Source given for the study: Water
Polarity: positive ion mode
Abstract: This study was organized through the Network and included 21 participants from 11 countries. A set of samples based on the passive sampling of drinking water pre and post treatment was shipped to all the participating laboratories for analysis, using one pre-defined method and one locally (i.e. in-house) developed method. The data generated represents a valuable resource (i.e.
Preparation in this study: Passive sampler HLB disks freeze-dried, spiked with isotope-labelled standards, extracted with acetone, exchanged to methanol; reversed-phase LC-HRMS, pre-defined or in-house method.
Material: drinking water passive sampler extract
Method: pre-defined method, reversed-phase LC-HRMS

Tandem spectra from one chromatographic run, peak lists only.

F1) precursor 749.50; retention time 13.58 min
mz_values = [672.467, 625.570, 604.491, 603.485, 602.488, 601.487, 373.296, 309.278, 264.098, 263.094, 251.076, 250.079, 249.079, 194.997, 184.074, 180.998, 180.000, 179.001, 177.112, 164.985, 133.086, 121.013];
intensity_values = [100, 70, 90, 205, 425, 862, 101, 73, 71, 241, 66, 112, 295, 102, 141, 61, 173, 999, 62, 247, 99, 88];

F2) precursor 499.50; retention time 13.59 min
mz_values = [310.311, 179.000, 175.112, 173.131, 165.091, 161.132, 159.115, 149.023, 147.117, 145.101, 137.008, 135.116, 133.088, 133.086, 121.101, 119.085, 101.060, 98.985, 95.085, 89.059, 71.085, 69.070];
intensity_values = [427, 999, 533, 438, 487, 517, 516, 979, 484, 529, 478, 564, 481, 669, 428, 466, 422, 893, 554, 680, 754, 465];

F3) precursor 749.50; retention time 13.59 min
mz_values = [673.473, 672.467, 625.580, 604.488, 603.485, 602.488, 601.486, 417.264, 373.298, 309.276, 264.093, 263.095, 250.082, 249.078, 194.995, 184.074, 180.996, 180.000, 179.000, 164.985, 133.086, 121.013];
intensity_values = [73, 116, 51, 67, 220, 427, 780, 99, 83, 56, 86, 240, 69, 371, 70, 145, 92, 147, 999, 234, 94, 59];

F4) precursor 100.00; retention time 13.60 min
mz_values = [91.055, 81.069, 80.976, 80.974, 79.055, 79.053, 77.043, 77.041, 77.038, 75.024, 72.936, 69.047, 69.044, 67.056, 67.054, 65.039, 65.038, 64.931, 64.927, 62.963, 62.929, 62.925];
intensity_values = [215, 135, 227, 753, 186, 258, 147, 220, 568, 69, 69, 296, 789, 69, 69, 139, 242, 117, 213, 388, 999, 170];

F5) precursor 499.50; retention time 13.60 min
mz_values = [310.309, 191.106, 179.000, 165.090, 163.112, 159.116, 149.133, 149.095, 149.023, 147.117, 133.085, 123.117, 107.085, 101.059, 98.986, 98.984, 95.087, 95.085, 89.059, 85.101, 81.069, 71.086];
intensity_values = [519, 415, 999, 482, 536, 490, 413, 441, 818, 603, 760, 443, 456, 411, 818, 957, 522, 543, 763, 492, 470, 758];

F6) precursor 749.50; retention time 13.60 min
mz_values = [672.472, 672.461, 625.577, 604.490, 603.484, 602.487, 601.483, 417.266, 373.293, 309.278, 264.099, 263.095, 250.082, 249.079, 194.995, 184.073, 180.998, 180.001, 179.000, 164.985, 133.085, 121.014];
intensity_values = [98, 90, 78, 97, 195, 599, 916, 91, 83, 112, 82, 241, 86, 310, 124, 152, 140, 175, 999, 286, 97, 76];

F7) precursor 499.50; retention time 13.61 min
mz_values = [310.312, 310.309, 179.000, 175.112, 163.112, 149.095, 149.023, 147.116, 135.118, 133.101, 133.086, 123.021, 109.102, 98.985, 98.983, 95.085, 89.059, 85.101, 83.085, 81.070, 71.086, 69.070];
intensity_values = [496, 555, 912, 482, 440, 506, 921, 611, 472, 483, 599, 499, 459, 941, 999, 464, 536, 434, 431, 434, 594, 480];

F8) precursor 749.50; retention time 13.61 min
mz_values = [672.464, 604.495, 604.480, 603.490, 602.487, 601.484, 417.264, 373.292, 309.278, 264.098, 263.095, 251.074, 250.082, 249.081, 194.996, 184.074, 180.998, 180.001, 179.000, 177.113, 164.985, 133.087];
intensity_values = [132, 79, 68, 235, 454, 940, 99, 148, 104, 101, 405, 72, 120, 460, 138, 151, 158, 166, 999, 79, 296, 106];

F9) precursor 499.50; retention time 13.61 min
mz_values = [310.312, 282.280, 187.111, 179.002, 175.112, 165.090, 159.117, 149.095, 149.023, 147.117, 135.117, 135.080, 133.102, 133.086, 123.117, 121.102, 109.101, 98.984, 95.086, 89.060, 81.069, 71.085];
intensity_values = [486, 384, 388, 984, 474, 405, 393, 525, 643, 420, 539, 486, 385, 716, 403, 457, 431, 999, 421, 510, 384, 478];

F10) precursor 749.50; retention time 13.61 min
mz_values = [672.472, 625.575, 604.485, 603.484, 602.487, 601.486, 417.266, 373.297, 309.274, 264.096, 263.093, 250.082, 249.079, 194.996, 184.073, 180.996, 180.001, 179.002, 177.114, 175.131, 164.985, 133.086];
intensity_values = [108, 66, 116, 274, 611, 999, 113, 86, 70, 102, 355, 93, 383, 96, 198, 124, 207, 969, 73, 67, 287, 123];

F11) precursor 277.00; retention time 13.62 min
mz_values = [271.170, 243.173, 243.170, 159.115, 157.102, 157.099, 149.024, 145.100, 143.085, 133.101, 133.064, 131.086, 131.084, 121.101, 119.086, 105.069, 95.085, 93.070, 91.055, 81.069, 69.069, 67.054];
intensity_values = [367, 999, 884, 473, 350, 370, 389, 580, 485, 429, 470, 350, 550, 409, 451, 400, 622, 376, 353, 721, 360, 485];

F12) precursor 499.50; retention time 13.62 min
mz_values = [310.310, 191.107, 187.111, 179.003, 179.000, 163.111, 161.095, 159.116, 149.023, 147.116, 145.100, 137.008, 133.100, 133.085, 109.102, 109.100, 98.985, 95.086, 89.060, 89.058, 85.101, 71.085];
intensity_values = [392, 385, 412, 841, 999, 532, 423, 389, 863, 568, 426, 413, 419, 732, 491, 417, 738, 471, 688, 654, 422, 875];

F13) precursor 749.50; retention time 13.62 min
mz_values = [625.582, 604.487, 603.489, 602.484, 601.485, 417.268, 373.297, 309.276, 264.096, 263.095, 250.080, 249.079, 194.995, 184.073, 180.998, 180.000, 179.000, 164.985, 133.085, 121.013, 89.059];
intensity_values = [68, 88, 165, 446, 766, 86, 87, 62, 71, 317, 76, 356, 103, 110, 97, 177, 999, 304, 89, 56, 61];

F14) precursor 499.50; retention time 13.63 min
mz_values = [310.311, 310.307, 203.106, 179.000, 173.132, 165.091, 149.097, 149.023, 147.116, 145.102, 135.116, 133.101, 133.086, 121.102, 121.100, 109.102, 107.086, 98.984, 95.086, 89.059, 81.070, 71.086];
intensity_values = [487, 377, 371, 807, 412, 359, 376, 972, 368, 360, 525, 434, 627, 420, 340, 346, 352, 999, 613, 668, 427, 772];

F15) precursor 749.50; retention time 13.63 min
mz_values = [672.501, 625.580, 604.482, 603.487, 602.485, 601.486, 417.268, 373.297, 309.279, 264.092, 263.095, 251.078, 250.083, 249.079, 194.993, 184.073, 180.999, 180.000, 179.000, 164.985, 133.088, 121.013];
intensity_values = [56, 80, 79, 212, 489, 914, 69, 120, 92, 87, 269, 51, 88, 386, 76, 132, 97, 174, 999, 231, 112, 82];

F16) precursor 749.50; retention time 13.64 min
mz_values = [625.574, 604.490, 603.487, 603.482, 602.507, 602.489, 602.482, 601.483, 417.268, 373.295, 264.097, 263.093, 250.082, 250.078, 249.077, 194.993, 184.072, 180.999, 180.996, 180.000, 179.000, 164.985];
intensity_values = [92, 85, 191, 186, 97, 395, 475, 808, 76, 77, 106, 266, 106, 85, 368, 73, 137, 104, 90, 157, 999, 261];

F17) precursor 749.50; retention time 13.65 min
mz_values = [672.499, 625.577, 604.493, 603.490, 602.482, 601.484, 417.266, 373.294, 309.280, 264.096, 263.095, 250.079, 249.079, 194.995, 184.072, 180.998, 180.001, 179.002, 177.113, 164.985, 133.087, 89.058];
intensity_values = [68, 74, 80, 229, 515, 916, 106, 94, 100, 88, 330, 110, 435, 105, 190, 118, 182, 999, 66, 310, 128, 67];

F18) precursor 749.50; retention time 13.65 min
mz_values = [603.497, 603.490, 603.482, 602.508, 602.503, 602.490, 602.485, 602.472, 601.486, 601.469, 417.268, 373.296, 263.095, 249.078, 194.996, 184.074, 180.999, 180.001, 179.007, 179.000, 164.985, 133.087];
intensity_values = [141, 234, 162, 111, 193, 421, 421, 111, 805, 159, 87, 88, 258, 343, 107, 95, 92, 132, 185, 999, 195, 97];

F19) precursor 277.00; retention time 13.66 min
mz_values = [252.117, 252.114, 176.142, 171.116, 159.115, 157.101, 145.103, 145.100, 143.084, 133.102, 133.100, 131.086, 121.101, 119.086, 107.085, 105.069, 95.085, 93.069, 91.054, 81.069, 79.054, 69.070];
intensity_values = [685, 719, 999, 561, 747, 669, 576, 735, 528, 838, 959, 543, 557, 980, 736, 603, 719, 578, 633, 704, 565, 672];

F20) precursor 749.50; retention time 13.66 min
mz_values = [603.507, 603.494, 603.487, 602.502, 602.487, 601.515, 601.480, 417.266, 373.293, 263.097, 263.093, 250.080, 250.077, 249.079, 249.076, 194.995, 184.075, 184.071, 180.998, 180.001, 179.000, 164.985];
intensity_values = [85, 160, 212, 143, 384, 74, 787, 74, 69, 237, 279, 86, 86, 401, 258, 86, 102, 90, 95, 179, 999, 254];

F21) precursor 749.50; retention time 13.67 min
mz_values = [672.505, 625.583, 604.489, 603.483, 602.488, 601.484, 417.265, 373.300, 309.276, 264.094, 263.095, 250.081, 249.079, 194.997, 184.074, 180.999, 180.001, 179.001, 177.112, 164.984, 133.087, 89.059];
intensity_values = [69, 70, 59, 189, 503, 795, 102, 79, 72, 73, 238, 62, 290, 98, 111, 100, 159, 999, 69, 248, 99, 52];

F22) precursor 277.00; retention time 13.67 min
mz_values = [252.117, 252.114, 201.047, 176.143, 171.115, 169.100, 159.115, 157.099, 147.117, 145.100, 133.101, 133.065, 131.085, 121.101, 119.087, 109.101, 105.069, 95.085, 93.069, 91.055, 81.070, 67.054];
intensity_values = [691, 796, 438, 999, 465, 482, 549, 463, 553, 932, 751, 432, 644, 484, 694, 656, 559, 669, 553, 524, 640, 497];

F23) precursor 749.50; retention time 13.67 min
mz_values = [672.505, 625.576, 604.484, 603.486, 602.487, 601.485, 417.266, 373.295, 309.277, 265.091, 264.095, 263.095, 250.082, 249.077, 194.995, 184.072, 180.996, 180.001, 179.000, 165.985, 164.984, 133.085];
intensity_values = [61, 52, 95, 191, 424, 776, 93, 78, 55, 50, 59, 314, 82, 386, 96, 116, 75, 209, 999, 62, 292, 68];

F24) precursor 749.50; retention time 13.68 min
mz_values = [625.583, 604.493, 604.478, 603.488, 603.478, 602.488, 601.479, 417.269, 373.298, 309.280, 264.096, 263.094, 250.080, 249.079, 194.995, 184.074, 180.997, 180.001, 178.999, 177.112, 164.985, 133.086];
intensity_values = [79, 89, 79, 233, 198, 649, 934, 97, 90, 86, 105, 341, 132, 441, 101, 136, 111, 208, 999, 83, 299, 122];

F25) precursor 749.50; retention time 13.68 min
mz_values = [603.501, 603.493, 603.488, 603.480, 603.475, 602.508, 602.486, 601.484, 373.296, 263.097, 263.094, 250.082, 249.083, 249.080, 194.997, 184.074, 180.999, 180.997, 180.003, 179.001, 164.985, 133.086];
intensity_values = [110, 156, 217, 166, 125, 94, 510, 945, 108, 264, 277, 80, 237, 288, 86, 171, 85, 81, 194, 999, 255, 92];

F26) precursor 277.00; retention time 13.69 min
mz_values = [176.144, 159.117, 157.101, 149.023, 145.102, 145.099, 133.103, 133.101, 133.065, 131.085, 129.071, 121.100, 119.085, 107.085, 105.072, 105.069, 95.085, 93.070, 91.056, 91.054, 81.070, 67.054];
intensity_values = [574, 759, 574, 668, 702, 762, 522, 787, 999, 826, 511, 587, 609, 625, 683, 625, 602, 556, 512, 630, 780, 675];

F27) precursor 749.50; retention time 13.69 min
mz_values = [672.507, 625.573, 604.491, 603.485, 602.488, 601.484, 417.265, 373.292, 309.278, 264.098, 263.094, 250.081, 249.080, 194.998, 184.074, 180.998, 180.001, 179.001, 177.111, 164.985, 133.085, 89.059];
intensity_values = [83, 76, 75, 231, 542, 764, 113, 69, 86, 97, 293, 112, 356, 99, 135, 91, 155, 999, 68, 258, 103, 64];

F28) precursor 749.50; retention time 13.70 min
mz_values = [672.502, 625.570, 604.496, 603.485, 602.488, 601.484, 417.267, 373.294, 263.094, 250.085, 250.079, 249.078, 194.995, 184.074, 180.998, 180.000, 179.002, 177.111, 164.985, 133.086, 121.013, 89.059];
intensity_values = [115, 81, 77, 250, 483, 999, 89, 75, 278, 67, 85, 380, 78, 140, 93, 158, 942, 82, 219, 129, 90, 73];

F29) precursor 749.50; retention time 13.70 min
mz_values = [603.503, 603.488, 603.483, 602.505, 602.488, 602.483, 602.470, 601.511, 601.484, 373.298, 264.098, 264.094, 263.094, 250.079, 249.079, 249.076, 194.995, 184.074, 180.998, 180.000, 179.000, 164.984];
intensity_values = [116, 229, 175, 155, 575, 533, 118, 102, 971, 119, 95, 112, 317, 132, 364, 344, 88, 113, 103, 176, 999, 371];

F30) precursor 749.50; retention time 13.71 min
mz_values = [672.499, 625.580, 604.493, 603.495, 602.485, 601.484, 417.263, 373.294, 309.276, 264.096, 263.095, 251.077, 250.082, 249.079, 194.996, 184.072, 180.998, 180.000, 179.001, 164.984, 133.085, 89.058];
intensity_values = [63, 67, 63, 192, 490, 890, 76, 90, 75, 83, 296, 71, 104, 323, 108, 122, 90, 227, 999, 273, 85, 75];

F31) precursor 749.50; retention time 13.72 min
mz_values = [603.500, 603.488, 603.473, 602.510, 602.483, 601.506, 601.484, 373.296, 373.292, 263.100, 263.095, 250.084, 250.079, 249.079, 194.996, 184.074, 181.001, 180.003, 179.000, 177.112, 164.985, 133.084];
intensity_values = [102, 210, 90, 94, 437, 140, 845, 128, 107, 122, 215, 110, 125, 347, 98, 106, 87, 154, 999, 90, 273, 99];

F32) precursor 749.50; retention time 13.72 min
mz_values = [603.490, 603.483, 603.475, 602.506, 602.488, 602.483, 602.471, 601.509, 601.482, 417.265, 263.102, 263.099, 263.094, 250.082, 249.084, 249.079, 194.995, 180.999, 180.997, 180.001, 179.001, 164.984];
intensity_values = [183, 200, 95, 104, 438, 443, 108, 100, 935, 89, 115, 180, 284, 102, 161, 363, 127, 113, 109, 143, 999, 310];

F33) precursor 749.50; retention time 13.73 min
mz_values = [672.504, 629.519, 625.577, 604.485, 603.490, 602.485, 601.481, 417.266, 373.296, 264.096, 263.094, 250.080, 249.078, 194.996, 184.074, 180.998, 180.002, 179.000, 164.984, 133.086, 121.012, 89.059];
intensity_values = [69, 53, 64, 78, 246, 456, 938, 80, 92, 86, 285, 88, 331, 94, 109, 85, 168, 999, 204, 86, 51, 49];

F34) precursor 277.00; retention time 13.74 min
mz_values = [159.117, 157.101, 149.025, 149.022, 147.116, 145.101, 143.086, 143.083, 133.101, 133.066, 133.063, 131.085, 131.083, 129.069, 121.102, 119.085, 105.069, 95.085, 91.054, 81.069, 69.069, 67.054];
intensity_values = [516, 532, 456, 597, 452, 868, 458, 457, 672, 999, 992, 768, 622, 452, 531, 753, 613, 593, 650, 835, 526, 603];

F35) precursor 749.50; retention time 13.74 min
mz_values = [672.515, 604.496, 604.478, 603.508, 603.488, 602.490, 601.486, 417.271, 373.292, 264.096, 263.094, 251.079, 250.079, 249.079, 194.996, 184.074, 180.999, 180.001, 179.000, 164.985, 133.087, 89.059];
intensity_values = [85, 67, 67, 85, 181, 475, 815, 80, 94, 60, 238, 63, 84, 310, 97, 108, 119, 198, 999, 296, 64, 65];

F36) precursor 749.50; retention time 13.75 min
mz_values = [672.504, 625.577, 604.488, 603.490, 602.487, 601.523, 601.486, 417.268, 373.294, 309.278, 264.097, 263.095, 250.080, 249.078, 194.995, 184.073, 180.999, 180.002, 179.000, 177.112, 164.984, 133.086];
intensity_values = [66, 67, 60, 195, 524, 57, 833, 71, 90, 64, 98, 265, 78, 450, 84, 113, 116, 131, 999, 59, 204, 97];

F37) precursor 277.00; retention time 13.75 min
mz_values = [171.117, 167.085, 159.118, 149.023, 147.116, 145.099, 143.087, 143.084, 133.101, 133.067, 133.064, 121.100, 119.086, 107.085, 105.071, 105.069, 95.085, 93.071, 91.054, 81.070, 69.069, 67.054];
intensity_values = [439, 780, 587, 543, 466, 468, 541, 488, 554, 630, 999, 426, 616, 596, 432, 663, 789, 501, 615, 805, 511, 555];

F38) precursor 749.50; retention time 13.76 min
mz_values = [603.494, 603.489, 603.484, 603.479, 603.474, 602.485, 602.470, 601.481, 373.295, 264.097, 264.094, 263.093, 249.077, 194.996, 184.072, 180.999, 180.996, 180.004, 180.001, 179.000, 164.985, 133.086];
intensity_values = [109, 144, 277, 188, 101, 450, 132, 822, 100, 87, 85, 267, 368, 103, 118, 120, 107, 124, 155, 999, 249, 99];

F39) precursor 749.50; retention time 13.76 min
mz_values = [672.501, 625.575, 604.488, 603.482, 602.482, 601.481, 431.281, 417.266, 373.296, 309.278, 264.094, 263.095, 250.079, 249.078, 194.996, 184.072, 180.996, 180.000, 179.000, 177.110, 164.984, 133.086];
intensity_values = [76, 61, 64, 201, 500, 788, 45, 89, 84, 59, 78, 255, 65, 316, 84, 105, 124, 199, 999, 57, 251, 83];

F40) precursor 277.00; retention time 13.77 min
mz_values = [178.079, 167.085, 159.117, 157.100, 149.025, 147.117, 145.101, 133.101, 133.069, 133.064, 133.062, 131.086, 119.085, 109.102, 107.085, 105.072, 105.070, 95.086, 93.070, 81.071, 81.069, 69.069];
intensity_values = [428, 691, 468, 501, 383, 416, 612, 523, 406, 999, 525, 532, 472, 394, 436, 406, 662, 759, 563, 556, 530, 395];

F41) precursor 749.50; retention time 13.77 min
mz_values = [603.500, 603.495, 603.490, 603.483, 603.478, 602.508, 602.485, 602.470, 601.494, 601.487, 373.294, 263.094, 250.081, 250.077, 249.087, 249.079, 180.998, 180.995, 180.000, 179.001, 164.985, 133.086];
intensity_values = [103, 178, 204, 208, 143, 102, 568, 117, 565, 923, 105, 252, 128, 123, 134, 443, 94, 107, 173, 999, 304, 104];

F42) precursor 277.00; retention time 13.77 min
mz_values = [177.070, 171.117, 167.085, 159.114, 149.023, 145.102, 143.087, 133.103, 133.101, 133.067, 133.064, 131.085, 121.100, 119.086, 119.083, 107.085, 105.070, 95.085, 91.054, 81.069, 69.070, 67.054];
intensity_values = [401, 400, 668, 407, 739, 522, 404, 401, 628, 568, 999, 488, 443, 461, 411, 600, 402, 551, 577, 592, 518, 431];

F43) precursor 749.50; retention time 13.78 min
mz_values = [672.501, 625.572, 604.487, 603.482, 602.487, 601.481, 417.264, 373.295, 309.278, 264.094, 263.093, 250.080, 249.077, 194.998, 184.072, 180.998, 180.001, 179.000, 165.985, 164.985, 133.084, 121.013];
intensity_values = [73, 60, 82, 235, 566, 855, 84, 101, 61, 62, 324, 128, 399, 87, 103, 136, 177, 999, 63, 254, 82, 58];

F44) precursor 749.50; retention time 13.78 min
mz_values = [672.502, 604.491, 603.491, 602.488, 601.484, 417.267, 373.298, 309.282, 264.100, 263.094, 250.081, 249.080, 194.995, 184.072, 180.998, 180.001, 179.001, 177.113, 165.986, 164.987, 133.086, 89.059];
intensity_values = [83, 62, 212, 517, 934, 90, 95, 73, 101, 320, 97, 483, 90, 122, 130, 201, 999, 59, 59, 255, 101, 72];

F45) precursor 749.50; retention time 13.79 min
mz_values = [672.507, 629.522, 625.575, 604.488, 603.482, 602.485, 601.486, 417.267, 373.294, 264.094, 263.095, 250.082, 249.078, 194.998, 184.072, 180.998, 180.000, 179.000, 177.112, 164.985, 133.087, 89.059];
intensity_values = [71, 47, 57, 61, 204, 546, 958, 114, 80, 89, 254, 69, 352, 83, 80, 111, 174, 999, 57, 244, 80, 47];

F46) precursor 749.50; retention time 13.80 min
mz_values = [672.498, 625.575, 604.498, 604.485, 603.485, 602.485, 601.483, 417.264, 373.294, 309.278, 264.096, 263.093, 250.079, 249.078, 194.996, 184.073, 180.998, 179.998, 179.000, 164.985, 133.084, 121.013];
intensity_values = [78, 74, 58, 62, 208, 526, 931, 90, 112, 77, 92, 272, 73, 428, 113, 95, 86, 124, 999, 251, 86, 65];

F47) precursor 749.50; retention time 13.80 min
mz_values = [672.509, 625.582, 604.488, 603.485, 602.487, 601.481, 417.266, 373.294, 309.276, 264.097, 263.094, 250.079, 249.078, 194.995, 184.072, 180.998, 180.000, 179.000, 177.112, 164.985, 133.086, 121.013];
intensity_values = [66, 52, 62, 233, 431, 799, 100, 100, 56, 95, 288, 87, 312, 83, 62, 80, 142, 999, 54, 214, 68, 57];

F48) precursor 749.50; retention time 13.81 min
mz_values = [672.504, 629.519, 604.483, 603.492, 602.485, 601.488, 417.268, 373.294, 309.281, 264.094, 263.097, 250.080, 249.078, 194.995, 184.075, 180.998, 180.001, 179.002, 177.113, 164.985, 133.084];
intensity_values = [85, 59, 78, 218, 576, 934, 89, 102, 63, 91, 328, 100, 432, 105, 83, 133, 194, 999, 61, 262, 99];

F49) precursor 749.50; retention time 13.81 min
mz_values = [672.509, 604.485, 604.478, 603.490, 602.485, 601.483, 417.268, 373.294, 309.276, 264.099, 263.093, 250.080, 249.079, 194.993, 184.072, 180.998, 180.015, 180.002, 179.000, 164.985, 133.086, 121.013];
intensity_values = [66, 60, 57, 215, 510, 849, 93, 73, 58, 68, 287, 83, 309, 65, 63, 108, 53, 320, 999, 262, 92, 64];

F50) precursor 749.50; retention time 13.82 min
mz_values = [625.575, 603.485, 602.505, 602.488, 601.496, 601.486, 417.266, 373.298, 373.294, 264.098, 264.094, 263.094, 250.079, 249.079, 249.073, 194.996, 184.072, 180.998, 180.001, 179.000, 165.986, 164.984];
intensity_values = [77, 233, 146, 481, 324, 829, 76, 89, 78, 79, 87, 286, 114, 290, 85, 93, 107, 110, 184, 999, 77, 246];

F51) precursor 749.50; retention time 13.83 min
mz_values = [672.507, 625.572, 604.493, 603.485, 602.490, 601.484, 417.264, 373.298, 309.280, 264.096, 263.094, 250.079, 249.079, 194.995, 184.074, 180.998, 180.000, 179.000, 164.985, 133.084, 121.013, 89.060];
intensity_values = [69, 69, 75, 214, 449, 693, 61, 80, 50, 85, 207, 89, 383, 90, 83, 120, 137, 999, 249, 64, 64, 60];

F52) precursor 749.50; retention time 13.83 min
mz_values = [603.484, 603.472, 602.487, 602.480, 601.483, 601.463, 417.270, 417.266, 264.099, 264.096, 263.098, 263.093, 250.080, 249.079, 184.075, 184.072, 180.998, 180.001, 179.000, 164.985, 133.085, 121.012];
intensity_values = [193, 84, 453, 394, 923, 76, 71, 79, 72, 70, 193, 255, 100, 359, 70, 70, 125, 147, 999, 256, 80, 80];

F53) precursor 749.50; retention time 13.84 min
mz_values = [672.512, 672.501, 625.578, 604.490, 603.482, 602.488, 601.481, 417.266, 373.296, 309.278, 264.096, 263.094, 250.080, 249.078, 194.996, 184.074, 180.998, 180.001, 179.000, 164.985, 133.086, 121.012];
intensity_values = [80, 62, 68, 61, 210, 442, 791, 72, 123, 110, 60, 211, 87, 324, 78, 92, 141, 170, 999, 303, 87, 64];

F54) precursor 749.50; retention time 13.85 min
mz_values = [603.495, 603.490, 603.485, 602.505, 602.487, 602.482, 601.496, 601.484, 601.469, 373.296, 309.278, 263.095, 250.082, 249.079, 194.995, 184.071, 180.999, 180.005, 180.000, 179.000, 164.985, 133.086];
intensity_values = [143, 209, 208, 110, 438, 517, 297, 960, 174, 95, 95, 273, 98, 300, 104, 80, 111, 106, 195, 999, 238, 80];

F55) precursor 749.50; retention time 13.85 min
mz_values = [625.573, 603.503, 603.490, 603.483, 602.491, 601.484, 417.267, 373.294, 309.278, 264.096, 263.095, 250.082, 250.079, 249.078, 194.997, 184.072, 181.001, 180.998, 180.000, 179.001, 164.987, 164.984];
intensity_values = [82, 97, 193, 173, 516, 999, 94, 90, 96, 73, 251, 98, 81, 288, 81, 74, 87, 83, 170, 948, 180, 214];

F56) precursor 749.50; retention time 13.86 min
mz_values = [672.506, 625.575, 604.485, 603.487, 602.487, 601.483, 417.266, 373.292, 309.278, 264.097, 263.095, 251.075, 250.082, 249.078, 194.995, 184.074, 180.998, 180.001, 179.000, 165.984, 164.985, 133.087];
intensity_values = [73, 99, 69, 207, 438, 850, 85, 93, 75, 79, 338, 57, 104, 342, 75, 82, 115, 169, 999, 61, 306, 53];

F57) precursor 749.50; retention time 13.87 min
mz_values = [603.492, 603.487, 603.482, 603.474, 602.507, 602.502, 602.490, 602.485, 601.503, 601.483, 417.264, 263.100, 263.097, 263.093, 250.080, 249.084, 249.081, 249.077, 180.998, 180.000, 179.000, 164.985];
intensity_values = [183, 225, 197, 108, 109, 187, 430, 447, 175, 846, 107, 130, 222, 275, 129, 187, 394, 407, 104, 154, 999, 244];

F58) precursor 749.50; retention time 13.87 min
mz_values = [672.506, 625.575, 604.483, 603.482, 602.485, 601.481, 417.266, 373.294, 309.280, 264.096, 263.093, 250.080, 249.078, 194.993, 184.073, 180.996, 180.001, 179.000, 177.112, 164.984, 133.086, 121.013];
intensity_values = [86, 69, 61, 243, 535, 927, 109, 136, 81, 96, 300, 108, 376, 103, 78, 110, 219, 999, 60, 253, 98, 81];

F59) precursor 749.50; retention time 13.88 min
mz_values = [603.495, 603.482, 602.503, 602.497, 602.487, 602.482, 601.506, 601.484, 601.474, 417.266, 373.296, 263.094, 250.077, 249.079, 194.998, 194.995, 180.999, 180.004, 180.001, 179.000, 164.984, 121.012];
intensity_values = [144, 228, 139, 227, 477, 373, 160, 917, 378, 103, 95, 278, 76, 290, 87, 118, 83, 102, 151, 999, 292, 77];

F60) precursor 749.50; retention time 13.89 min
mz_values = [672.509, 625.577, 604.485, 603.487, 602.488, 601.484, 417.273, 373.296, 309.282, 264.098, 263.094, 250.080, 249.079, 194.994, 184.075, 180.998, 180.001, 179.000, 164.987, 133.087, 121.012];
intensity_values = [67, 71, 76, 244, 560, 998, 85, 103, 78, 142, 347, 98, 380, 87, 72, 116, 147, 999, 233, 80, 72];

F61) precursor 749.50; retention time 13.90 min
mz_values = [672.499, 604.480, 603.502, 603.485, 603.480, 602.485, 602.468, 601.484, 373.294, 264.099, 264.096, 263.094, 250.077, 249.087, 249.079, 194.996, 180.998, 180.001, 179.998, 179.000, 164.984, 121.013];
intensity_values = [74, 89, 80, 209, 200, 481, 77, 939, 102, 92, 111, 325, 114, 99, 419, 90, 99, 162, 151, 999, 245, 81];

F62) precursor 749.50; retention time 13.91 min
mz_values = [604.491, 603.500, 603.490, 603.485, 603.478, 602.495, 602.488, 601.509, 601.497, 601.484, 373.294, 263.094, 250.084, 250.081, 249.079, 194.997, 181.001, 180.998, 180.001, 179.999, 179.001, 164.985];
intensity_values = [139, 144, 208, 218, 175, 355, 585, 107, 388, 945, 110, 336, 99, 110, 479, 114, 100, 100, 199, 133, 999, 273];

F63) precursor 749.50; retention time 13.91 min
mz_values = [672.502, 604.483, 603.503, 603.493, 603.488, 603.483, 602.508, 602.491, 602.483, 601.512, 601.494, 601.489, 601.484, 373.296, 263.095, 250.079, 249.079, 184.074, 180.998, 180.000, 179.001, 164.985];
intensity_values = [81, 82, 90, 210, 216, 142, 120, 431, 420, 86, 372, 630, 867, 139, 263, 139, 344, 88, 122, 153, 999, 251];
